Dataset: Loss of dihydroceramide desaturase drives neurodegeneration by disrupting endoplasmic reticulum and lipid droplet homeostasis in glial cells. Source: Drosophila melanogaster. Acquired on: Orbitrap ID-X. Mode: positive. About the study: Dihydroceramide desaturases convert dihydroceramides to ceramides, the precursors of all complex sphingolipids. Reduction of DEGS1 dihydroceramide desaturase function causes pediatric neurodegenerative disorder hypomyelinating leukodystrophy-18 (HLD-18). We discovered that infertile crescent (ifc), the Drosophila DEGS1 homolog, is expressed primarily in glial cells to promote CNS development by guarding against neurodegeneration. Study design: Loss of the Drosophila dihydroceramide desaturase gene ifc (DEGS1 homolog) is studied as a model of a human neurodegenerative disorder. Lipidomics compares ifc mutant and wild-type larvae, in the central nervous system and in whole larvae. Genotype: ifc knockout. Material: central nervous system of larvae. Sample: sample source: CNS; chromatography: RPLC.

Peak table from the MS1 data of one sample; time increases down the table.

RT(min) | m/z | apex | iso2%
18.60 | 524.322 | 4.3e4 | -
18.60 | 986.662 | 4.3e4 | -
18.60 | 513.322 | 4.3e4 | -
18.60 | 430.364 | 4.2e4 | -
18.60 | 527.403 | 4.2e4 | -
18.60 | 638.608 | 4.1e4 | -
18.60 | 590.426 | 4.0e4 | -
18.60 | 473.432 | 4.0e4 | -
18.60 | 368.425 | 4.0e4 | -
18.60 | 1112.672 | 3.9e4 | -
18.60 | 275.277 | 3.8e4 | -
18.60 | 394.353 | 3.8e4 | -
18.60 | 855.586 | 3.8e4 | -
18.60 | 549.416 | 3.8e4 | -
18.60 | 491.309 | 3.8e4 | -
18.60 | 909.555 | 3.7e4 | -
18.60 | 546.375 | 3.7e4 | -
18.60 | 860.667 | 3.7e4 | -
18.60 | 628.384 | 3.6e4 | -
18.60 | 305.157 | 3.6e4 | -
18.60 | 609.380 | 3.6e4 | -
18.60 | 1128.681 | 3.6e4 | -
18.60 | 469.393 | 3.5e4 | -
18.60 | 637.560 | 3.5e4 | -
18.60 | 459.249 | 3.5e4 | -
18.60 | 251.223 | 3.5e4 | -
18.60 | 1370.957 | 3.5e4 | -
18.60 | 453.398 | 3.5e4 | -
18.60 | 535.335 | 3.5e4 | -
18.60 | 645.498 | 3.4e4 | -
18.60 | 532.385 | 3.4e4 | -
18.60 | 244.191 | 3.4e4 | -
18.60 | 652.412 | 3.2e4 | -
18.60 | 227.175 | 3.2e4 | -
18.60 | 557.446 | 3.2e4 | -
18.60 | 716.552 | 3.1e4 | -
18.60 | 541.451 | 3.1e4 | -
18.60 | 568.388 | 3.1e4 | -
18.60 | 488.358 | 3.1e4 | -
18.60 | 447.396 | 3.0e4 | -
18.60 | 899.613 | 3.0e4 | -
18.60 | 1080.798 | 3.0e4 | -
18.61 | 731.542 | 1.4e5 | -
18.61 | 784.585 | 1.4e5 | -
18.61 | 782.568 | 9.4e4 | -
18.61 | 554.393 | 7.6e4 | -
18.61 | 780.551 | 6.4e4 | -
18.61 | 537.379 | 6.2e4 | -
18.61 | 981.597 | 4.3e4 | -
18.61 | 493.353 | 4.3e4 | -
18.61 | 512.504 | 3.9e4 | -
18.61 | 499.314 | 3.3e4 | -
18.61 | 559.517 | 3.2e4 | -
18.62 | 808.587 | 3.4e4 | -
18.65 | 264.899 | 3.5e4 | -
18.67 | 217.105 | 4.9e4 | -
18.68 | 220.935 | 1.1e5 | -
18.69 | 242.917 | 8.1e4 | -
18.71 | 706.574 | 1.2e5 | -
18.71 | 327.895 | 4.4e4 | -
18.73 | 730.538 | 9.4e4 | -
18.73 | 575.445 | 7.1e4 | -
18.73 | 633.531 | 5.9e4 | -
18.73 | 589.461 | 5.8e4 | -
18.73 | 604.497 | 3.6e4 | -
18.73 | 756.554 | 3.5e4 | -
18.77 | 550.556 | 3.7e4 | -
18.79 | 624.623 | 1.3e5 | -
18.80 | 618.513 | 1.8e5 | -
18.80 | 576.466 | 1.5e5 | -
18.80 | 612.604 | 1.3e5 | -
18.80 | 758.569 | 1.3e5 | -
18.80 | 588.552 | 1.1e5 | -
18.80 | 744.554 | 9.9e4 | -
18.80 | 730.538 | 9.8e4 | -
18.80 | 669.687 | 9.3e4 | -
18.80 | 719.542 | 7.6e4 | -
18.80 | 613.624 | 7.0e4 | -
18.80 | 553.390 | 6.9e4 | -
18.80 | 633.532 | 4.4e4 | -
18.80 | 589.461 | 4.3e4 | -
18.81 | 609.604 | 1.6e5 | -
18.81 | 655.671 | 1.4e5 | 19
18.81 | 909.556 | 3.6e4 | -
18.81 | 975.503 | 3.3e4 | -
18.82 | 626.619 | 1.0e5 | -
18.82 | 855.515 | 6.7e4 | -
18.82 | 1486.154 | 6.7e4 | 55
18.82 | 613.607 | 6.2e4 | -
18.82 | 833.533 | 5.9e4 | -
18.82 | 919.490 | 4.2e4 | -
18.82 | 996.482 | 4.1e4 | -
18.82 | 805.679 | 3.9e4 | -
18.82 | 947.511 | 3.8e4 | -
18.82 | 806.514 | 3.0e4 | -
18.82 | 591.571 | 2.0e5 | 18
18.82 | 1464.172 | 1.5e5 | 42
18.82 | 816.542 | 1.2e5 | 17
18.82 | 834.512 | 6.4e4 | 26
18.82 | 816.646 | 5.2e4 | -
18.82 | 777.648 | 4.3e4 | -
18.82 | 572.394 | 3.1e4 | -
18.82 | 625.626 | 3.0e4 | -
18.83 | 838.524 | 9.3e4 | 13
18.83 | 844.541 | 8.2e4 | -
18.83 | 792.528 | 8.2e4 | -
18.83 | 930.535 | 7.1e4 | -
18.83 | 908.553 | 6.0e4 | -
18.83 | 952.517 | 5.9e4 | -
18.83 | 906.511 | 4.4e4 | -
18.83 | 923.502 | 3.8e4 | -
18.83 | 877.505 | 3.5e4 | -
18.83 | 940.492 | 3.3e4 | -
18.83 | 828.495 | 3.2e4 | -
18.84 | 770.545 | 9.1e4 | -
18.84 | 974.499 | 7.2e4 | -
18.84 | 693.564 | 4.3e4 | -
18.84 | 877.304 | 4.1e4 | -
18.84 | 840.553 | 3.7e4 | -
18.84 | 694.567 | 3.6e4 | -
18.85 | 848.272 | 2.1e5 | 52
18.85 | 953.521 | 3.0e4 | -
18.86 | 839.550 | 7.3e4 | -
18.86 | 946.508 | 6.5e4 | -
18.86 | 473.265 | 4.9e4 | -
18.86 | 876.303 | 4.8e4 | -
18.86 | 716.640 | 3.6e4 | -
18.86 | 801.569 | 3.1e4 | -
18.86 | 875.283 | 9.3e4 | 59
18.86 | 863.538 | 3.7e4 | -
18.87 | 758.605 | 3.3e4 | -
18.93 | 208.181 | 4.6e4 | -
18.95 | 756.590 | 3.7e4 | -
19.06 | 1187.352 | 1.9e5 | -
19.06 | 1179.331 | 3.9e4 | -
19.07 | 780.588 | 2.0e5 | 16
19.07 | 802.570 | 1.0e5 | 14
19.07 | 887.548 | 3.7e4 | -
19.07 | 1152.281 | 3.1e4 | -
19.08 | 796.583 | 2.2e5 | -
19.08 | 693.564 | 6.7e4 | -
19.08 | 903.542 | 4.2e4 | -
19.08 | 818.565 | 9.0e4 | 13
19.09 | 688.609 | 8.2e4 | -
19.10 | 797.586 | 1.1e5 | -
19.10 | 716.640 | 7.3e4 | 16
19.22 | 531.408 | 1.1e5 | -
19.22 | 618.514 | 6.0e4 | -
19.23 | 617.512 | 6.2e4 | -
19.23 | 612.556 | 5.2e4 | -
19.23 | 1054.331 | 5.2e4 | -
19.24 | 225.207 | 1.4e5 | -
19.24 | 1039.315 | 1.1e5 | 83
19.24 | 253.239 | 9.4e4 | -
19.24 | 1053.331 | 4.8e4 | -
19.25 | 1012.304 | 1.1e5 | 81
19.25 | 1055.330 | 4.2e4 | 41
19.30 | 598.604 | 3.9e4 | -
19.33 | 531.408 | 1.1e5 | -
19.33 | 643.527 | 5.2e4 | -
19.33 | 579.582 | 3.3e4 | -
19.33 | 638.572 | 7.6e4 | -
19.34 | 305.912 | 5.1e4 | -
19.36 | 755.282 | 5.8e4 | -
19.36 | 711.214 | 1.6e5 | 29
19.36 | 686.166 | 9.8e4 | -
19.36 | 669.179 | 7.6e4 | 46
19.36 | 686.173 | 6.9e4 | -
19.36 | 429.089 | 5.7e4 | -
19.36 | 756.280 | 5.1e4 | -
19.36 | 710.218 | 4.0e4 | -
19.37 | 685.237 | 1.4e5 | -
19.37 | 515.868 | 3.4e4 | -
19.38 | 754.281 | 9.7e4 | -
19.38 | 651.145 | 4.1e4 | -
19.38 | 691.195 | 5.2e4 | -
19.39 | 531.408 | 1.3e5 | -
19.39 | 744.553 | 5.5e4 | -
19.39 | 632.528 | 4.4e4 | -
19.41 | 425.215 | 4.2e4 | -
19.41 | 640.624 | 4.0e4 | -
19.43 | 548.504 | 3.8e4 | -
19.43 | 278.893 | 3.3e4 | -
19.50 | 624.236 | 1.4e5 | 28
19.56 | 618.513 | 4.1e4 | -
19.56 | 576.466 | 3.1e4 | -
19.61 | 963.317 | 4.4e4 | 64
19.62 | 922.290 | 1.6e5 | 69
19.62 | 949.301 | 1.5e5 | 70
19.62 | 758.606 | 5.1e4 | -
19.65 | 1261.371 | 1.4e5 | -
19.75 | 716.640 | 4.1e4 | -
19.76 | 805.589 | 5.4e4 | -
19.76 | 721.595 | 3.8e4 | -
19.76 | 861.742 | 3.2e4 | -
19.76 | 889.563 | 4.9e4 | -
19.76 | 744.671 | 3.1e4 | -
19.77 | 847.726 | 3.0e4 | -
19.78 | 804.585 | 1.2e5 | -
19.79 | 615.580 | 1.0e5 | -
19.79 | 651.651 | 8.2e4 | -
19.81 | 637.635 | 4.3e4 | -
19.81 | 596.598 | 1.5e5 | 11
19.81 | 618.580 | 4.0e4 | -
19.87 | 217.105 | 5.1e4 | -
19.88 | 531.408 | 5.3e4 | -
19.91 | 1113.333 | 9.3e4 | 80
19.91 | 1086.322 | 7.9e4 | 94
19.91 | 1127.349 | 4.5e4 | 93
19.92 | 288.922 | 6.3e4 | -
19.97 | 716.640 | 1.1e5 | -
19.97 | 721.595 | 7.8e4 | 12
19.97 | 744.671 | 7.5e4 | 17
20.05 | 619.527 | 1.1e5 | 9
20.05 | 614.572 | 5.7e4 | -
20.05 | 535.506 | 3.2e4 | -
20.05 | 687.515 | 3.1e4 | -
20.06 | 628.374 | 4.6e4 | -
20.07 | 531.408 | 4.5e4 | -
20.07 | 618.513 | 3.5e4 | -
20.15 | 570.443 | 5.1e4 | -
20.16 | 1326.373 | 8.9e4 | 28
20.17 | 1335.389 | 1.2e5 | -
20.24 | 1037.335 | 4.4e4 | 80
20.25 | 1023.320 | 1.1e5 | -
20.25 | 997.310 | 8.9e4 | -
20.27 | 759.170 | 3.2e4 | -
20.27 | 743.198 | 3.2e4 | -
20.28 | 828.300 | 1.1e5 | -
20.28 | 996.309 | 1.0e5 | -
20.28 | 1024.320 | 1.0e5 | 54
20.28 | 759.181 | 7.4e4 | 32
20.28 | 760.179 | 5.5e4 | -
20.28 | 799.248 | 2.1e5 | 53
20.28 | 759.254 | 1.2e5 | -
20.28 | 998.308 | 8.7e4 | 40
20.29 | 830.299 | 6.7e4 | -
20.42 | 531.408 | 3.7e4 | -
20.44 | 968.885 | 5.1e4 | -
20.44 | 1160.341 | 4.1e4 | -
20.45 | 1187.352 | 4.7e4 | -
20.45 | 940.853 | 4.3e4 | 24
20.46 | 923.827 | 3.0e4 | -
20.47 | 1161.342 | 4.7e4 | 59
20.62 | 1368.381 | 2.2e5 | -
20.62 | 1409.408 | 1.1e5 | -
20.66 | 1386.942 | 8.2e4 | -
20.68 | 1391.897 | 2.9e4 | -
20.68 | 1387.946 | 6.2e4 | 19
20.68 | 772.623 | 3.5e4 | -
20.71 | 744.592 | 3.7e4 | -
20.76 | 531.408 | 4.6e4 | -
20.78 | 1412.958 | 5.7e4 | -
20.80 | 1413.961 | 5.7e4 | -
20.80 | 1071.328 | 6.5e4 | 53
20.80 | 531.408 | 4.6e4 | -
20.82 | 1097.338 | 6.4e4 | 83
20.82 | 618.513 | 4.4e4 | -
20.82 | 1070.328 | 5.4e4 | -
20.83 | 647.485 | 5.4e4 | -
20.84 | 750.407 | 8.1e4 | -
20.84 | 1357.834 | 4.5e4 | -
20.84 | 648.430 | 4.4e4 | -
20.84 | 715.546 | 3.7e4 | -
20.85 | 707.491 | 6.6e4 | -
20.85 | 778.590 | 3.7e4 | -
20.85 | 642.603 | 1.7e5 | -
20.85 | 664.457 | 1.4e5 | -
20.85 | 681.484 | 7.9e4 | -
20.85 | 1355.831 | 7.6e4 | -
20.85 | 732.536 | 7.1e4 | -
20.85 | 1438.974 | 4.1e4 | -
20.85 | 1358.836 | 3.2e4 | -
20.85 | 671.638 | 3.0e4 | -
20.86 | 670.634 | 4.1e4 | -
20.86 | 607.566 | 3.9e4 | -
20.86 | 341.305 | 3.6e4 | -
20.87 | 572.395 | 4.5e4 | -
20.87 | 625.644 | 4.1e4 | -
20.87 | 752.406 | 3.2e4 | -
20.87 | 801.569 | 2.9e4 | -
20.87 | 1439.977 | 2.9e4 | -
20.95 | 1365.952 | 6.8e4 | -
20.96 | 1391.886 | 3.0e4 | -
20.98 | 1367.897 | 1.7e5 | 38
20.98 | 1389.879 | 8.5e4 | -
20.98 | 811.490 | 6.0e4 | -
20.98 | 1392.978 | 3.3e4 | -
20.98 | 1383.865 | 3.0e4 | -
20.98 | 1411.862 | 4.6e4 | 43
21.00 | 1390.882 | 6.5e4 | -
21.00 | 1345.916 | 4.8e4 | -
21.02 | 1469.410 | 1.9e5 | -
21.03 | 1442.400 | 2.0e5 | -
21.03 | 1483.426 | 8.3e4 | -
21.05 | 873.267 | 1.9e5 | 54
21.05 | 860.272 | 1.4e5 | 52
21.05 | 814.670 | 8.9e4 | 21
21.06 | 1390.965 | 1.8e5 | -
21.06 | 772.273 | 1.1e5 | 58
21.06 | 1415.895 | 6.9e4 | 35
21.06 | 1371.931 | 4.3e4 | -
21.07 | 1437.877 | 3.6e4 | -
21.08 | 1393.912 | 1.4e5 | 35
21.08 | 760.648 | 9.0e4 | -
21.08 | 1417.989 | 6.1e4 | -
21.08 | 802.695 | 3.6e4 | -
21.08 | 733.620 | 3.1e4 | -
21.10 | 732.617 | 6.1e4 | -
21.14 | 721.577 | 7.8e4 | -
21.15 | 1441.911 | 3.8e4 | -
21.15 | 744.653 | 2.2e5 | 10
21.15 | 1415.977 | 2.0e5 | -
21.15 | 1419.929 | 8.3e4 | -
21.15 | 757.648 | 3.6e4 | -
21.15 | 772.685 | 3.4e4 | -
21.15 | 743.633 | 3.4e4 | -
21.15 | 1444.007 | 3.1e4 | -
21.17 | 1421.935 | 3.6e4 | -
21.17 | 712.645 | 3.3e4 | -
21.18 | 1414.973 | 2.2e5 | -
21.18 | 684.613 | 3.2e4 | -
21.21 | 223.192 | 4.6e4 | -
21.21 | 251.223 | 4.4e4 | -
21.23 | 208.181 | 4.9e4 | -
21.24 | 788.895 | 5.8e4 | -
21.24 | 710.629 | 3.3e4 | -
21.25 | 738.660 | 3.1e4 | -
21.28 | 1440.989 | 9.0e4 | 52
21.28 | 531.408 | 5.9e4 | -
21.28 | 618.513 | 3.9e4 | -
21.28 | 1171.357 | 3.5e4 | 89
21.29 | 1144.346 | 3.0e4 | 105
21.31 | 226.191 | 3.9e4 | -
21.34 | 253.239 | 1.2e5 | -
21.44 | 732.699 | 1.5e5 | -
21.46 | 736.645 | 3.4e4 | -
21.48 | 1390.974 | 1.6e5 | 38
21.48 | 746.715 | 1.4e5 | -
21.48 | 690.653 | 4.1e4 | -
21.48 | 764.676 | 3.1e4 | -
21.48 | 1395.929 | 5.8e4 | 42
21.48 | 531.408 | 5.2e4 | -
21.49 | 1417.911 | 3.2e4 | -
21.53 | 747.718 | 6.6e4 | -
21.53 | 645.595 | 4.0e4 | -
21.53 | 762.661 | 3.6e4 | -
21.56 | 1416.990 | 1.0e5 | 44
21.57 | 1421.945 | 3.7e4 | 52
21.58 | 225.207 | 1.6e5 | -
21.62 | 846.292 | 6.0e4 | 57
21.64 | 950.284 | 6.1e4 | 22
21.64 | 947.285 | 1.4e5 | 63
21.64 | 1443.005 | 3.9e4 | 53
21.74 | 814.692 | 3.5e4 | -
21.77 | 208.181 | 4.1e4 | -
21.81 | 883.738 | 6.5e4 | -
21.82 | 854.685 | 1.5e5 | -
21.82 | 740.676 | 6.0e4 | -
21.82 | 834.588 | 3.1e4 | -
21.83 | 817.611 | 2.0e5 | 18
21.83 | 795.629 | 1.2e5 | 21
21.83 | 712.645 | 9.3e4 | -
21.83 | 882.733 | 6.7e4 | -
21.83 | 897.755 | 3.5e4 | -
21.84 | 855.688 | 4.8e4 | -
21.84 | 833.585 | 4.6e4 | -
21.84 | 741.679 | 3.4e4 | -
21.84 | 884.743 | 3.1e4 | -
21.88 | 808.739 | 3.7e4 | -
21.89 | 738.661 | 1.4e5 | 13
21.89 | 766.692 | 1.1e5 | -
21.89 | 743.616 | 3.9e4 | -
21.94 | 764.676 | 1.6e5 | -
21.95 | 792.707 | 1.3e5 | 18
21.95 | 769.632 | 4.3e4 | -
21.96 | 834.754 | 3.9e4 | -
22.10 | 795.647 | 6.0e4 | -
22.12 | 860.770 | 5.3e4 | -
22.12 | 920.311 | 4.7e4 | 67
22.12 | 874.786 | 3.8e4 | -
22.12 | 818.723 | 1.8e5 | 18
22.14 | 796.651 | 3.4e4 | -
22.16 | 821.663 | 3.5e4 | -
22.16 | 1022.305 | 1.6e5 | 46
22.16 | 1021.304 | 1.4e5 | -
22.16 | 817.710 | 9.6e4 | -
22.18 | 844.738 | 1.2e5 | -
22.18 | 886.785 | 3.6e4 | -
22.20 | 816.707 | 1.6e5 | -
22.20 | 871.758 | 7.5e4 | -
22.20 | 845.742 | 7.0e4 | -
22.21 | 912.801 | 3.7e4 | -
22.22 | 842.723 | 1.6e5 | -
22.22 | 870.754 | 1.2e5 | -
22.22 | 847.678 | 3.6e4 | -
22.43 | 768.705 | 6.7e4 | 20
22.44 | 740.676 | 1.1e5 | 19
22.47 | 771.647 | 9.7e4 | 16
22.47 | 850.786 | 6.0e4 | 20
